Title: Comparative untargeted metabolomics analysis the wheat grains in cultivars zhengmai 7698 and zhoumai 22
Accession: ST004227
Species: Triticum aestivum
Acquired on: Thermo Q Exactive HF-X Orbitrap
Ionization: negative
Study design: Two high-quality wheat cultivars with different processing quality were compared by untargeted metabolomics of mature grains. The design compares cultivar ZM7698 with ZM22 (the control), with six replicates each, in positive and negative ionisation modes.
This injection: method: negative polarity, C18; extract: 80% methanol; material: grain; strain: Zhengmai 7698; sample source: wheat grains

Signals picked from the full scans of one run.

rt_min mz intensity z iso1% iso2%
5.70 239.0899 1.9e6 - - -
5.70 483.1450 1.7e6 - - -
5.70 215.1285 1.4e6 - - -
5.71 139.0754 6.0e6 - - -
5.71 144.0445 5.6e6 - - -
5.71 537.3290 5.3e6 1 29 -
5.71 433.1331 2.9e6 - - -
5.71 429.1767 2.9e6 - - -
5.71 273.0352 2.3e6 - - -
5.71 251.0537 1.6e6 - - -
5.71 246.9834 1.6e6 - - -
5.71 306.0768 1.6e6 - - -
5.71 641.2248 1.4e6 - - -
5.71 349.1507 1.3e6 - - -
5.71 499.1824 1.2e6 - - -
5.72 475.2187 2.5e6 - - -
5.72 299.1501 1.8e6 - - -
5.72 543.2087 1.5e6 - - -
5.73 151.1119 7.6e6 - - -
5.73 135.0805 5.4e6 - - -
5.73 121.0648 2.3e6 - - -
5.73 453.0806 1.9e6 - - -
5.73 547.2764 1.5e6 - - -
5.73 178.0264 1.2e6 - - -
5.73 375.1051 1.1e6 - - -
5.73 299.0927 1.1e6 - - -
5.74 182.9869 5.8e6 - - -
5.74 193.0866 4.2e6 - - -
5.74 241.1080 3.5e6 - - -
5.74 226.0067 1.6e6 - - -
5.74 261.0745 1.4e6 - - -
5.74 251.1289 1.3e6 - - -
5.74 273.0770 1.1e6 - - -
5.75 223.0609 5.3e6 - - -
5.75 309.1322 5.0e6 - - -
5.75 191.0347 1.8e6 - - -
5.75 284.9812 1.8e6 - - -
5.75 403.2339 1.8e6 - - -
5.75 119.0491 1.7e6 - - -
5.75 280.9526 1.2e6 - - -
